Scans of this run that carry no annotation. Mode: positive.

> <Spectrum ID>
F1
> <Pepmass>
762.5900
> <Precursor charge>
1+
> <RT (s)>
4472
184.0698   1000
185.1222   249
186.0370   114
378.4435   54
497.4980   21
621.7297   66
702.7259   22
719.6429   65
744.7790   57
745.9705   66
//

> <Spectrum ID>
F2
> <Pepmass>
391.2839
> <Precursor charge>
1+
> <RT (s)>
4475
71.0603   112
113.0520   262
149.0026   1000
167.0524   266
261.1434   135
279.1794   939
373.2419   55
//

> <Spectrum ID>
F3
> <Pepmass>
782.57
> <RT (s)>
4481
184.0218   546
523.6451   42
537.6301   37
577.6511   24
599.6436   237
641.7521   67
722.8108   75
723.6575   1000
724.6669   86
764.7369   33
//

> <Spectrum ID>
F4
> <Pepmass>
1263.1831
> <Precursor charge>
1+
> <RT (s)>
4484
313.3379   61
545.6258   88
597.7668   65
681.8026   58
817.9603   77
954.1075   62
1036.1833   77
1096.1892   57
1245.5475   78
1246.2834   1000
//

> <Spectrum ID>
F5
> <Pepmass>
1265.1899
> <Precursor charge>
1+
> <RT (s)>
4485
532.7386   46
600.8916   40
750.9171   46
757.9460   39
764.0741   39
804.9070   58
1092.2380   60
1166.3119   92
1247.3049   190
1248.4415   1000
//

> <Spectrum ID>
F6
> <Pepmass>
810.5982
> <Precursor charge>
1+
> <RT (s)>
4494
183.9754   1000
523.7139   57
537.5875   204
551.6193   129
626.6814   61
627.7054   184
750.7122   590
751.7125   999
752.6932   436
792.8303   75
//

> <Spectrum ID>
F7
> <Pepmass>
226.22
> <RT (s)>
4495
100.0399   243
141.1187   243
152.0831   90
166.1289   729
167.1002   193
184.1882   286
185.0521   178
208.2015   1000
209.1797   363
211.1505   163
//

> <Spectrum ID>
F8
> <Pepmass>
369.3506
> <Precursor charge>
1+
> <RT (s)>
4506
109.1010   57
135.1169   100
147.1169   127
149.1325   54
161.1325   130
175.1481   58
215.1791   46
243.2105   62
259.2422   53
369.3517   1000
//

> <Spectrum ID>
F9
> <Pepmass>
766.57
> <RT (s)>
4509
184.0419   842
495.5546   20
526.4728   105
583.6655   26
625.6898   1000
707.0341   18
707.6781   388
723.7042   72
748.9431   43
749.7410   35
//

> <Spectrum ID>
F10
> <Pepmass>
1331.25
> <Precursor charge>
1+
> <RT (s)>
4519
395.4376   39
531.7614   43
557.6537   44
613.7541   39
667.9688   85
749.8835   45
1090.1438   57
1158.3153   77
1314.2898   1000
1321.6686   38
//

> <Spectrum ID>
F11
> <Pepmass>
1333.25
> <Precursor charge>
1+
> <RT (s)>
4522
395.4575   61
722.7918   41
894.0884   56
969.0175   39
1091.7438   44
1098.1128   42
1272.3777   45
1314.7764   83
1315.4431   175
1316.5138   1000
//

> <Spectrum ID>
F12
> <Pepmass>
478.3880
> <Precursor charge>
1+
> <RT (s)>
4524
268.2405   117
337.3771   140
419.4080   187
420.3527   212
421.4808   149
433.3266   91
436.4514   112
448.4611   149
460.4920   781
461.4508   1000
//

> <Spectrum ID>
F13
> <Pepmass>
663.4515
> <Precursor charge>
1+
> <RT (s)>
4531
327.0770   21
363.1704   11
383.1404   151
439.2028   574
495.2651   1000
551.3278   125
//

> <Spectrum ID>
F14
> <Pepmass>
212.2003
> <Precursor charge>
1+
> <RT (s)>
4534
86.0765   355
113.0487   127
141.1428   250
152.1639   299
153.1927   113
156.1483   172
170.1735   212
177.0847   180
194.1593   1000
195.1771   148
//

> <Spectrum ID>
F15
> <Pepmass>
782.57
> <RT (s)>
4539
184.0067   357
393.4438   12
523.6490   37
537.5984   27
599.6649   224
600.6926   12
641.7088   60
722.8301   67
723.6793   1000
724.6831   127
//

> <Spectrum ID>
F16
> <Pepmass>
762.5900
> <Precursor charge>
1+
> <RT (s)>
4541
165.8757   16
183.9997   1000
185.0612   186
186.0235   74
378.3645   47
385.3740   26
621.6238   92
719.5124   82
744.7971   73
745.9121   67
//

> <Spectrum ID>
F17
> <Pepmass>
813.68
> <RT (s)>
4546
183.9862   1000
184.9567   28
673.7765   97
691.6611   26
753.6866   43
754.8893   81
755.7276   73
771.7006   142
795.8319   231
796.5688   21
//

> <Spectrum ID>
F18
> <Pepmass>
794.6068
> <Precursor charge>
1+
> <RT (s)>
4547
184.0261   414
521.5760   26
523.5641   59
526.4682   31
551.7324   18
652.9199   37
653.7419   1000
734.7048   23
735.6789   162
736.8556   21
//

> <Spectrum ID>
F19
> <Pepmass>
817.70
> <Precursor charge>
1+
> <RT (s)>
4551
183.9939   1000
185.0008   272
186.0613   54
676.7136   76
757.6156   81
758.7371   379
774.6513   159
799.7821   389
800.7513   50
808.9179   43
//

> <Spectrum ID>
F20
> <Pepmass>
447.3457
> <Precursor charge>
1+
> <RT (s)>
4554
83.1065   18
85.0562   259
99.0581   194
141.0876   849
149.0395   69
166.9716   15
287.0758   16
289.1395   1000
307.2455   397
429.4256   40
//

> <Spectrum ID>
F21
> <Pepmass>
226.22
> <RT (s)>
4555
72.1002   169
94.1220   137
155.0842   89
166.1642   459
167.1898   223
180.2236   63
182.1953   79
190.2235   85
208.1970   1000
209.1767   256
//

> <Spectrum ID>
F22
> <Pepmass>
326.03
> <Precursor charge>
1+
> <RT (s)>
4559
95.1193   123
152.1536   87
196.2312   64
207.0792   104
211.2320   68
251.2970   152
266.0824   1000
267.2116   268
289.2035   74
309.3849   202
//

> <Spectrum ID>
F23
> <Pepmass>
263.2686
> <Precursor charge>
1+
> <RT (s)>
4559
109.1003   13
121.1003   12
132.1382   1000
146.1540   19
205.0053   11
220.9754   35
222.9765   229
245.0980   17
245.2259   17
//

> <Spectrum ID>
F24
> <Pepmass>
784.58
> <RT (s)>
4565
184.0053   1000
522.5102   18
600.7747   30
601.6559   49
643.6747   31
724.6483   112
725.6267   295
726.6001   21
766.7938   28
767.7791   26
//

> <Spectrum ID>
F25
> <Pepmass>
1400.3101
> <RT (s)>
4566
477.7101   62
954.1968   54
955.3181   59
1029.2628   75
1159.4224   62
1173.3413   52
1191.4155   69
1232.3542   61
1382.6783   146
1383.4852   1000
//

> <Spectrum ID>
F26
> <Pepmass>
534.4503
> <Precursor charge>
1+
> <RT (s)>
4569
217.2676   65
265.2769   88
446.4830   62
467.9962   62
474.2937   169
475.4009   147
476.3611   165
499.6949   200
516.6092   1000
517.5296   710
//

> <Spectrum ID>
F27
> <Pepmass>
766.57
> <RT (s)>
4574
184.0099   836
378.3989   21
495.4627   40
526.4652   81
625.6114   1000
626.2881   25
707.6769   515
723.5706   104
748.6824   36
749.6112   36
//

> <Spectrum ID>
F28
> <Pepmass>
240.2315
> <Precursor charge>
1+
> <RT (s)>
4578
134.1583   309
137.0809   179
162.1136   337
168.2012   385
180.1433   710
181.0913   1000
181.9903   648
196.1369   218
198.2222   208
223.2849   433
//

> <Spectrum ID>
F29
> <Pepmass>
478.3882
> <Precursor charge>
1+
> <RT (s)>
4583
416.3880   73
418.4441   303
419.4054   159
420.3592   225
421.4778   100
435.5120   93
436.9329   73
450.6745   75
460.5016   1000
461.4961   473
//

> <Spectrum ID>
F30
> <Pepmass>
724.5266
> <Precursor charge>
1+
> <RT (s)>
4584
266.3033   27
361.3438   275
364.3217   1000
484.3845   12
583.7037   30
600.6764   23
666.7624   12
681.7609   38
706.6987   144
//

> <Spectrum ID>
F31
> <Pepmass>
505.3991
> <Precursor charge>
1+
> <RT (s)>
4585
420.6713   76
445.4734   151
446.4540   66
447.4331   144
463.4121   86
469.6663   108
487.5474   1000
488.5346   274
496.5298   113
497.1379   196
//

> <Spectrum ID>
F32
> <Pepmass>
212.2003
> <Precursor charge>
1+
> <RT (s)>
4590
72.0624   1000
140.1215   157
142.1359   119
148.0239   411
152.0773   298
154.1449   317
170.1519   301
177.1656   210
184.1006   192
194.1715   468
//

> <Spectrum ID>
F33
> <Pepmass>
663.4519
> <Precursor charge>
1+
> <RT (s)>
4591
439.2030   122
495.2652   1000
551.3276   699
607.3904   182
663.4493   21
//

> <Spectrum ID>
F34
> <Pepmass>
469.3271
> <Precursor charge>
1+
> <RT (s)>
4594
329.2949   282
409.3784   391
411.3989   257
427.3700   147
430.4607   584
439.3312   522
440.0137   332
451.4111   869
452.5132   1000
460.4467   367
//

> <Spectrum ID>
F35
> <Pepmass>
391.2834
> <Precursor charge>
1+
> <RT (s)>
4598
113.0374   225
148.9673   1000
166.9822   194
195.0987   17
251.1504   12
261.0918   122
279.1419   899
331.3151   12
373.3129   50
374.2718   17
//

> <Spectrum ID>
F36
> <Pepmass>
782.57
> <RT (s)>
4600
183.9980   238
509.5931   21
523.6572   16
537.7247   22
577.7548   17
599.6104   202
641.6303   48
723.0184   87
723.6584   1000
724.6743   149
//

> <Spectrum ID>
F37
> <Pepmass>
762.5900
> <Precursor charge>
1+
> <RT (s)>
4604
183.9809   1000
185.0453   191
186.0093   97
378.4135   53
621.7473   106
704.6555   27
719.7354   94
744.1680   32
745.2467   59
746.0258   52
//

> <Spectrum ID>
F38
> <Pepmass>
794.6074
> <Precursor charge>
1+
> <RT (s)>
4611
183.9765   358
521.6033   31
523.6013   45
526.4996   32
549.6027   30
554.5515   18
651.6763   18
653.6677   1000
735.6431   155
776.7631   33
//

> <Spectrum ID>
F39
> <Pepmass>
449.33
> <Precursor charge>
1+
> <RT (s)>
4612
142.0950   654
143.1880   225
290.1302   518
291.2202   744
308.2164   324
389.1554   394
391.3123   515
419.4215   352
431.4458   1000
432.4059   503
//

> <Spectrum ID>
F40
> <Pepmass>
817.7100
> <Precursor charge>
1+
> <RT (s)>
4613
184.0159   1000
184.9784   254
186.0687   79
634.7263   35
676.8115   138
757.8336   41
758.6629   338
774.6284   89
799.8405   420
800.8367   43
//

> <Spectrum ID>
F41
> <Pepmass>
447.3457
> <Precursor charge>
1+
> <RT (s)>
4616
83.0523   16
85.0471   266
99.0155   208
141.0599   810
148.9458   81
287.1124   20
289.1227   1000
307.2132   406
389.2585   21
430.5167   14
//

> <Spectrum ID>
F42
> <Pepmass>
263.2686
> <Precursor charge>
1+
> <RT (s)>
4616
132.1383   1000
146.1537   17
162.9951   12
179.0272   12
205.0064   31
220.9749   37
221.9925   10
222.9768   198
245.0963   14
245.2273   15
//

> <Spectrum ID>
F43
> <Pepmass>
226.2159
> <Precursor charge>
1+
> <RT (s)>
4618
100.1008   212
141.0492   325
166.0969   1000
169.1964   186
180.1246   314
181.0559   493
184.2044   209
185.1112   178
191.2094   190
209.1999   532
//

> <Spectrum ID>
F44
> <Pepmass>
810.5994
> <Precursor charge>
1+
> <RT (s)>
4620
184.0025   485
537.5829   131
551.6334   53
565.7641   40
627.7659   184
750.7291   490
751.7064   1000
752.6657   532
792.7432   37
793.7472   36
//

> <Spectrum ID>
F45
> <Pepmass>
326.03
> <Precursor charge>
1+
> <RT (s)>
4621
102.0764   88
155.1662   98
212.2321   136
233.1698   174
265.9859   870
267.1522   396
284.2700   187
290.3042   135
308.2871   1000
309.3389   471
//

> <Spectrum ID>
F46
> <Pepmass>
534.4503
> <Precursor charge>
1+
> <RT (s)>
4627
439.2126   154
474.3439   389
476.3214   318
477.2327   147
492.0242   202
498.4742   260
499.3870   287
505.0873   281
516.5565   757
517.5287   1000
//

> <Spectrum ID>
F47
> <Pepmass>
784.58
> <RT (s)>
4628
183.9925   1000
184.9493   30
600.7148   29
601.7960   80
643.6363   34
724.6989   65
725.6234   385
726.7468   53
766.7328   44
767.6088   48
//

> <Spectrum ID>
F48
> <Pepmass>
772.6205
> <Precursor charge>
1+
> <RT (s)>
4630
183.9923   1000
504.3773   86
629.7422   41
631.5947   381
649.6156   64
713.6714   37
729.5685   495
730.5677   84
754.8290   68
755.6249   73
//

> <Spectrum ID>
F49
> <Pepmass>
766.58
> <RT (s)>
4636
184.0179   682
521.6820   22
526.4177   97
625.6380   1000
707.6527   590
708.7567   46
723.6424   102
724.6248   21
748.6663   31
749.6896   73
//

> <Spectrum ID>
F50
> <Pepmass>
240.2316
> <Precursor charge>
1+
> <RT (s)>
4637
123.0355   62
180.1224   161
181.1196   1000
182.0369   452
195.2240   87
198.1677   163
204.2065   139
222.2553   690
223.2607   430
235.2239   89
//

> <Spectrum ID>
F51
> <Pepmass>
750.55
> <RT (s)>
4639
361.3184   250
364.2928   287
365.2288   39
387.3240   103
390.3310   1000
392.4115   57
609.6464   107
626.6914   158
707.5800   62
732.6638   212
//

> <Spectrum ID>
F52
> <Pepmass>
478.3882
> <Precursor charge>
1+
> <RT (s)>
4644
337.3443   175
413.4751   135
418.2570   286
419.2736   270
420.3456   254
421.2686   177
449.2488   114
460.5008   1000
461.5287   689
462.3402   131
//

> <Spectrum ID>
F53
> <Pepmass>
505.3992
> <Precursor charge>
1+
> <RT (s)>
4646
417.4896   188
445.4949   725
446.4503   205
447.3513   877
460.7912   158
461.5264   448
463.3545   191
469.5478   322
488.5366   1000
496.9507   785
//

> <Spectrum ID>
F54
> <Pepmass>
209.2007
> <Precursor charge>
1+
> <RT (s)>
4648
83.0953   74
135.1505   69
137.1562   137
138.1492   35
149.0949   367
153.0966   66
167.0395   164
167.9583   46
191.0471   1000
192.0327   80
//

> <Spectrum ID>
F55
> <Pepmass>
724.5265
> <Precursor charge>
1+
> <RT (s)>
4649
361.3439   315
364.3304   1000
583.5786   35
600.7418   28
666.6967   20
681.6665   44
706.7768   174
707.8666   12
//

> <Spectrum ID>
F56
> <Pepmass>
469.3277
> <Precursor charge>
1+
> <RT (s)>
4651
329.3358   399
330.3165   171
385.4093   95
409.3313   500
410.3142   93
411.3771   168
430.6935   566
439.3730   193
451.4545   1000
452.4592   840
//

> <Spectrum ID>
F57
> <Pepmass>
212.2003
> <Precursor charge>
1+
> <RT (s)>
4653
99.0325   162
100.1037   238
123.0341   279
141.0861   280
152.1456   536
154.1646   214
169.1828   323
170.2045   428
177.2176   742
194.1608   1000
//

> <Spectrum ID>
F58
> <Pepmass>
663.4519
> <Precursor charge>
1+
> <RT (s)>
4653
439.2025   135
495.2652   1000
551.3277   720
607.3906   186
663.4554   18
//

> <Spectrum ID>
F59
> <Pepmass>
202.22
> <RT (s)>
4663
59.0432   27
86.0909   47
128.0390   52
142.1128   1000
143.0331   173
146.0479   170
161.0526   26
174.9817   127
184.0977   245
185.0292   138
//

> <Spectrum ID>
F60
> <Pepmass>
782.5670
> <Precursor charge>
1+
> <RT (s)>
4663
124.9996   23
146.9818   212
184.0731   1000
467.2513   10
577.5180   108
598.5522   21
599.4996   161
723.4884   51
782.5705   22
//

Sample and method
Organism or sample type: Papio anubis
Instrument: LTQ Orbitrap Velos (Thermo Scientific)
Material: fetal cardiac tissue
Data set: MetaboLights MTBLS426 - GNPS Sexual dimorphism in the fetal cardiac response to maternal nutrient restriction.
